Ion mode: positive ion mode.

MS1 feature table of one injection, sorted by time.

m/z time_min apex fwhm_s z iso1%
143.958 5.41 9.8e0 3 - -
479.110 5.41 5.1e0 4 - -
102.014 5.44 1.4e1 7 - -
129.949 5.46 7.1e0 4 - -
719.209 5.47 2.9e1 3 - -
156.965 5.47 1.0e1 3 - -
159.967 5.48 1.0e1 4 - -
169.979 5.48 9.9e0 4 - -
130.007 5.50 2.1e1 10 - -
115.964 5.50 1.6e1 12 - -
113.015 5.51 6.1e0 5 - -
110.021 5.52 1.5e1 5 - -
963.290 5.52 1.2e1 2 - -
179.073 5.54 6.1e0 5 - -
111.987 5.55 2.1e1 7 - -
171.995 5.55 1.2e1 5 - -
147.966 5.56 7.1e0 5 - -
801.209 5.57 2.8e1 4 - -
112.016 5.57 2.8e1 9 - -
154.987 5.58 1.7e1 4 - -
139.990 5.58 1.2e1 9 - -
802.232 5.58 8.1e0 4 - -
149.948 5.58 6.8e0 4 - -
141.959 5.59 4.5e1 7 - -
158.004 5.59 3.4e1 18 - -
159.963 5.60 1.2e1 6 - -
100.513 5.62 1.1e1 7 - -
110.018 5.62 1.9e1 6 - -
186.959 5.64 4.4e1 23 - -
171.991 5.64 1.5e1 6 - -
303.885 5.64 6.1e0 4 - -
169.976 5.66 1.7e1 6 - -
114.969 5.66 1.3e1 11 - -
143.963 5.66 1.0e1 3 - -
129.949 5.67 5.1e0 4 - -
102.012 5.67 1.6e1 7 - -
112.960 5.67 1.4e1 3 - -
130.005 5.68 1.1e1 3 - -
111.517 5.68 8.1e0 6 - -
141.960 5.69 4.3e1 7 - -
124.957 5.69 5.1e0 5 - -
154.994 5.71 1.6e1 5 - -
741.190 5.71 8.1e0 6 - -
184.982 5.73 1.0e1 4 - -
236.934 5.75 7.3e0 5 - -
171.997 5.76 1.4e1 3 - -
139.984 5.76 1.0e1 5 - -
130.009 5.77 1.3e1 3 - -
111.521 5.77 6.1e0 5 - -
145.932 5.78 1.7e1 3 - -
112.018 5.79 2.4e1 20 - -
112.958 5.79 1.5e1 4 - -
117.961 5.79 6.1e0 4 - -
111.521 5.79 6.1e0 5 - -
494.126 5.79 5.1e0 6 - -
158.001 5.80 3.0e1 7 - -
115.968 5.80 1.8e1 6 - -
413.031 5.81 1.3e1 3 - -
186.961 5.84 3.7e1 5 - -
102.092 5.84 8.1e0 2 - -
159.962 5.84 1.1e1 3 - -
111.988 5.86 1.9e1 6 - -
143.038 5.86 7.1e0 9 - -
139.985 5.86 7.1e0 4 - -
141.962 5.88 4.6e1 7 - -
154.990 5.88 1.8e1 5 - -
182.994 5.88 8.1e0 4 - -
126.964 5.88 6.1e0 4 - -
171.997 5.89 1.4e1 6 - -
114.967 5.92 1.0e1 3 - -
186.958 5.93 4.4e1 6 - -
102.088 5.93 9.3e0 5 - -
341.137 5.94 1.7e1 4 - -
111.517 5.94 7.1e0 3 - -
111.982 5.95 2.5e1 12 - -
115.964 5.95 1.6e1 9 - -
111.521 5.95 7.1e0 6 - -
169.980 5.96 1.8e1 5 - -
1466.269 5.96 8.1e0 3 - -
143.959 5.96 7.1e0 5 - -
158.004 5.99 3.6e1 12 - -
130.003 5.99 1.3e1 7 - -
113.015 6.00 5.1e0 5 - -
211.131 6.01 2.9e1 2 - -
100.514 6.01 9.1e0 5 - -
142.965 6.01 8.3e0 6 - -
149.951 6.01 7.1e0 6 - -
102.015 6.02 1.7e1 7 - -
186.959 6.05 4.4e1 5 - -
115.964 6.05 2.1e1 5 - -
130.007 6.05 2.0e1 7 - -
171.993 6.05 1.4e1 3 - -
208.945 6.05 8.1e0 6 - -
699.186 6.05 4.4e1 3 - -
145.932 6.05 2.0e1 10 - -
141.958 6.07 4.6e1 7 - -
126.968 6.09 7.1e0 5 - -
659.187 6.10 4.4e1 3 - -
111.518 6.11 1.2e1 4 - -
689.198 6.12 4.5e1 6 - -
100.509 6.12 1.5e1 12 - -
149.026 6.13 5.1e0 6 - -
159.969 6.15 1.1e1 6 - -
114.973 6.15 1.0e1 3 - -
137.987 6.15 5.1e0 3 - -
690.206 6.16 1.7e1 5 - -
169.978 6.16 1.6e1 6 - -
158.002 6.19 2.7e1 12 - -
159.964 6.19 1.5e1 15 - -
102.090 6.19 7.3e0 15 - -
139.984 6.20 1.5e1 3 - -
142.964 6.20 7.1e0 5 - -
171.997 6.22 1.6e1 6 - -
110.015 6.23 2.2e1 7 - -
100.507 6.23 1.5e1 8 - -
236.939 6.23 8.1e0 4 - -
659.213 6.24 1.4e1 3 - -
187.957 6.24 6.1e0 4 - -
199.985 6.25 8.1e0 4 - -
116.975 6.25 7.1e0 5 - -
223.990 6.26 5.1e0 4 - -
159.971 6.27 1.3e1 4 - -
139.986 6.27 1.3e1 3 - -
169.979 6.27 2.1e1 6 - -
111.984 6.29 2.6e1 14 - -
171.992 6.30 1.3e1 4 - -
690.206 6.30 1.2e1 4 - -
127.967 6.30 5.1e0 5 - -
154.991 6.32 1.7e1 6 - -
131.964 6.32 6.1e0 6 - -
430.129 6.33 4.7e1 3 - -
482.311 6.33 9.2e0 4 - -
643.369 6.33 6.5e0 4 - -
715.290 6.33 1.2e1 3 - -
115.964 6.34 2.0e1 11 - -
114.971 6.34 1.3e1 3 - -
493.146 6.35 5.1e0 5 - -
110.018 6.36 2.0e1 5 - -
141.961 6.37 4.4e1 20 - -
186.961 6.37 3.9e1 11 - -
143.963 6.37 1.1e1 9 - -
159.965 6.39 1.4e1 2 - -
139.024 6.40 7.1e0 4 - -
169.983 6.41 1.4e1 4 - -
115.967 6.42 1.9e1 6 - -
137.982 6.42 6.1e0 2 - -
187.965 6.42 6.1e0 4 - -
112.959 6.43 2.2e1 9 - -
125.975 6.43 7.1e0 4 - -
100.509 6.44 1.5e1 15 - -
117.936 6.44 1.1e1 8 - -
116.977 6.44 5.1e0 3 - -
126.959 6.47 5.1e0 6 - -
141.002 6.48 8.1e0 7 - -
102.090 6.48 6.1e0 8 - -
143.959 6.49 1.1e1 6 - -
112.515 6.49 5.1e0 7 - -
113.014 6.50 6.1e0 4 - -
137.989 6.50 6.1e0 4 - -
130.010 6.51 1.9e1 5 - -
100.015 6.53 7.1e0 3 - -
115.964 6.56 2.1e1 7 - -
143.043 6.56 9.1e0 5 - -
101.010 6.57 5.1e0 3 - -
140.997 6.58 7.1e0 7 - -
115.968 6.59 2.3e1 3 - -
102.016 6.59 1.5e1 9 - -
141.959 6.60 4.3e1 3 - -
145.935 6.61 1.8e1 5 - -
199.994 6.61 6.3e0 6 - -
102.012 6.64 1.5e1 5 - -
158.006 6.65 3.5e1 23 - -
145.930 6.66 9.7e0 3 - -
159.966 6.66 1.7e1 9 - -
114.971 6.66 1.4e1 5 - -
141.961 6.68 4.8e1 4 - -
143.041 6.68 8.1e0 6 - -
176.975 6.68 6.1e0 3 - -
165.982 6.69 7.0e0 3 - -
112.952 6.70 1.1e1 4 - -
142.964 6.71 8.1e0 5 - -
113.020 6.71 5.1e0 2 - -
202.947 6.71 6.1e0 4 - -
112.516 6.72 6.1e0 5 - -
467.284 6.72 6.1e0 4 - -
139.988 6.73 1.3e1 5 - -
102.012 6.73 1.2e1 6 - -
130.005 6.74 2.0e1 7 - -
184.982 6.75 1.2e1 2 - -
112.958 6.76 2.5e1 5 - -
187.970 6.76 6.4e0 3 - -
100.007 6.76 6.1e0 4 - -
126.959 6.77 8.4e0 6 - -
102.096 6.77 7.1e0 3 - -
241.890 6.77 1.3e1 4 - -
186.958 6.78 4.7e1 7 - -
110.018 6.79 2.6e1 26 - -
116.974 6.80 7.1e0 6 - -
131.963 6.80 6.1e0 3 - -
143.036 6.80 5.1e0 3 - -
100.509 6.81 1.7e1 13 - -
110.519 6.81 5.1e0 6 - -
114.971 6.82 1.7e1 4 - -
139.035 6.84 5.1e0 3 - -
199.990 6.85 6.1e0 3 - -
111.981 6.87 2.2e1 6 - -
391.277 6.87 5.8e0 6 - -
111.516 6.88 9.1e0 7 - -
131.968 6.88 5.1e0 4 - -
258.882 6.90 1.4e1 3 - -
140.998 6.90 4.7e0 4 - -
130.008 6.91 1.9e1 4 - -
112.523 6.91 7.1e0 5 - -
127.964 6.91 5.1e0 4 - -
115.963 6.92 2.1e1 15 - -
102.016 6.92 1.6e1 6 - -
171.992 6.93 1.7e1 5 - -
143.958 6.94 1.0e1 6 - -
110.021 6.96 2.6e1 6 - -
111.521 6.96 1.0e1 12 - -
176.975 6.96 6.1e0 5 - -
127.971 6.97 6.1e0 5 - -
182.975 6.99 1.6e1 5 - -
112.016 6.99 3.7e1 34 - -
111.980 7.00 1.8e1 4 - -
130.009 7.02 1.8e1 7 - -
138.979 7.02 5.7e0 5 - -
145.929 7.04 1.7e1 3 - -
141.961 7.05 5.0e1 22 - -
111.983 7.06 2.1e1 7 - -
100.509 7.06 1.9e1 7 - -
154.999 7.06 1.4e1 3 - -
809.225 7.06 6.1e0 4 - -
140.987 7.08 7.5e0 3 - -
113.015 7.08 6.2e0 6 - -
182.983 7.09 1.8e1 3 - -
114.969 7.09 1.5e1 3 - -
112.017 7.09 3.6e1 7 - -
112.957 7.09 1.9e1 6 - -
330.073 7.11 3.0e1 5 - -
110.021 7.11 1.9e1 6 - -
430.009 7.11 1.9e1 3 - -
115.963 7.13 1.6e1 5 - -
149.957 7.13 7.1e0 4 - -
308.089 7.15 1.7e1 4 - -
150.143 7.15 1.3e1 2 - -
267.070 7.16 4.0e1 3 - -
367.179 7.16 2.6e1 3 - -
683.419 7.16 1.5e1 3 - -
139.986 7.16 1.3e1 5 - -
151.116 7.16 6.1e0 5 - -
374.293 7.17 4.2e1 5 - -
311.224 7.17 3.4e1 3 - -
135.117 7.17 3.1e1 4 - -
692.371 7.17 2.2e1 4 - -
680.434 7.17 1.9e1 4 - -
121.100 7.17 9.2e0 4 - -
862.401 7.17 5.1e0 4 - -
505.353 7.18 4.2e1 4 - -
159.119 7.18 3.9e1 4 - -
196.144 7.18 3.7e1 3 - -
603.419 7.18 3.5e1 4 - -
682.424 7.18 3.4e1 4 - -
346.264 7.18 2.6e1 5 - -
107.087 7.18 1.5e1 4 - -
594.262 7.18 1.5e1 5 - -
172.002 7.18 1.1e1 4 - -
622.454 7.18 9.9e0 4 - -
119.090 7.18 5.7e0 5 - -
257.192 7.19 4.7e1 5 - -
267.066 7.19 4.2e1 3 - -
708.372 7.19 3.2e1 3 - -
362.129 7.19 2.2e1 3 - -
391.156 7.19 6.1e0 4 - -
143.959 7.20 8.7e0 4 - -
557.162 7.21 2.9e1 3 - -
676.232 7.21 9.1e0 4 - -
171.994 7.22 1.4e1 5 - -
115.965 7.23 2.0e1 7 - -
114.971 7.25 1.2e1 4 - -
112.959 7.26 1.4e1 4 - -
143.968 7.26 1.2e1 4 - -
117.967 7.26 1.1e1 4 - -
165.984 7.26 7.1e0 5 - -
112.017 7.27 3.8e1 7 - -
110.527 7.27 5.1e0 4 - -
100.509 7.28 1.3e1 7 - -
331.078 7.29 1.7e1 5 - -
117.960 7.31 7.1e0 6 - -
169.979 7.33 2.2e1 11 - -
141.961 7.34 4.5e1 14 - -
149.954 7.34 7.1e0 9 - -
102.089 7.34 6.1e0 3 - -
158.004 7.35 3.4e1 18 - -
117.937 7.35 9.1e0 8 - -
147.968 7.35 7.8e0 4 - -
184.981 7.36 1.0e1 4 - -
153.986 7.37 7.9e0 7 - -
115.964 7.37 1.7e1 5 - -
139.991 7.37 1.2e1 3 - -
114.971 7.37 9.1e0 3 - -
141.959 7.38 4.3e1 8 - -
102.026 7.38 5.1e0 4 - -
110.017 7.39 2.2e1 4 - -
153.003 7.39 6.1e0 4 - -
226.185 7.40 2.2e1 5 - -
145.933 7.40 1.4e1 4 - -
111.520 7.40 1.2e1 6 - -
102.009 7.40 1.2e1 4 - -
112.952 7.40 1.1e1 6 - -
111.984 7.41 2.5e1 12 - -
143.963 7.41 1.3e1 5 - -
102.094 7.41 7.1e0 4 - -
155.978 7.41 5.1e0 3 - -
182.984 7.42 1.6e1 5 - -
113.017 7.42 9.1e0 4 - -
127.969 7.42 6.1e0 4 - -
231.046 7.42 6.1e0 5 - -
112.518 7.44 6.1e0 2 - -
159.976 7.45 1.3e1 4 - -
141.962 7.46 4.6e1 6 - -
140.959 7.46 5.6e0 4 - -
101.066 7.46 5.1e0 4 - -
111.518 7.47 1.3e1 2 - -
467.272 7.47 1.1e1 4 - -
159.966 7.48 1.4e1 4 - -
331.084 7.49 7.1e0 4 - -
449.274 7.49 5.1e0 3 - -
115.965 7.50 1.7e1 13 - -
158.001 7.51 3.2e1 8 - -
241.885 7.51 1.4e1 4 - -
279.099 7.52 6.1e0 7 - -
101.503 7.52 4.7e0 5 - -
111.988 7.54 2.0e1 4 - -
130.007 7.54 1.6e1 10 - -
143.043 7.54 1.0e1 2 - -
149.950 7.54 8.1e0 5 - -
165.130 7.55 3.5e1 4 - -
169.974 7.55 1.5e1 5 - -
137.983 7.55 5.1e0 5 - -
141.958 7.56 3.9e1 5 - -
154.992 7.56 1.3e1 7 - -
133.101 7.59 2.9e1 5 - -
407.183 7.59 8.1e0 6 - -
267.068 7.59 4.3e1 7 - -
389.159 7.59 2.7e1 5 - -
140.955 7.59 4.6e0 4 - -
348.278 7.60 3.1e1 4 - -
167.144 7.60 2.7e1 5 - -
175.072 7.60 1.1e1 4 - -
161.137 7.60 1.1e1 4 - -
195.592 7.60 9.1e0 4 - -
1097.543 7.61 3.6e1 4 - -
696.396 7.61 2.5e1 4 - -
607.436 7.61 2.2e1 5 - -
159.119 7.62 4.7e1 3 - -
507.357 7.62 3.9e1 4 - -
135.117 7.62 3.3e1 5 - -
171.104 7.62 2.1e1 4 - -
713.404 7.62 2.0e1 3 - -
481.313 7.62 1.5e1 4 - -
1099.567 7.62 1.5e1 4 - -
112.959 7.62 1.3e1 4 - -
241.196 7.62 8.9e0 5 - -
147.126 7.62 7.1e0 4 - -
110.518 7.63 5.2e0 14 - -
141.957 7.64 4.4e1 7 - -
158.006 7.64 2.7e1 5 - -
169.978 7.65 1.6e1 5 - -
138.977 7.65 6.7e0 4 - -
112.518 7.66 7.1e0 5 - -
111.523 7.67 1.2e1 7 - -
114.975 7.67 1.1e1 5 - -
117.939 7.68 1.0e1 6 - -
117.965 7.68 6.1e0 9 - -
145.931 7.69 1.5e1 3 - -
100.509 7.69 1.4e1 6 - -
198.158 7.70 1.5e1 4 - -
599.319 7.70 7.1e0 5 - -
485.247 7.70 3.4e1 6 - -
159.964 7.70 1.3e1 14 - -
277.214 7.70 7.3e0 3 - -
297.101 7.71 9.3e0 5 - -
100.009 7.71 7.1e0 3 - -
453.280 7.72 3.8e1 5 - -
273.076 7.72 2.8e1 3 - -
119.084 7.72 2.8e1 5 - -
267.113 7.72 2.6e1 3 - -
137.135 7.72 2.3e1 5 - -
237.151 7.72 1.6e1 5 - -
123.079 7.72 7.1e0 4 - -
480.215 7.73 1.2e1 5 - -
536.159 7.73 1.1e1 5 - -
467.269 7.73 1.1e1 6 - -
250.059 7.73 8.1e0 3 - -
105.068 7.74 1.6e1 6 - -
102.086 7.74 6.1e0 3 - -
115.966 7.79 1.7e1 7 - -
130.006 7.79 1.5e1 3 - -
100.511 7.79 1.4e1 4 - -
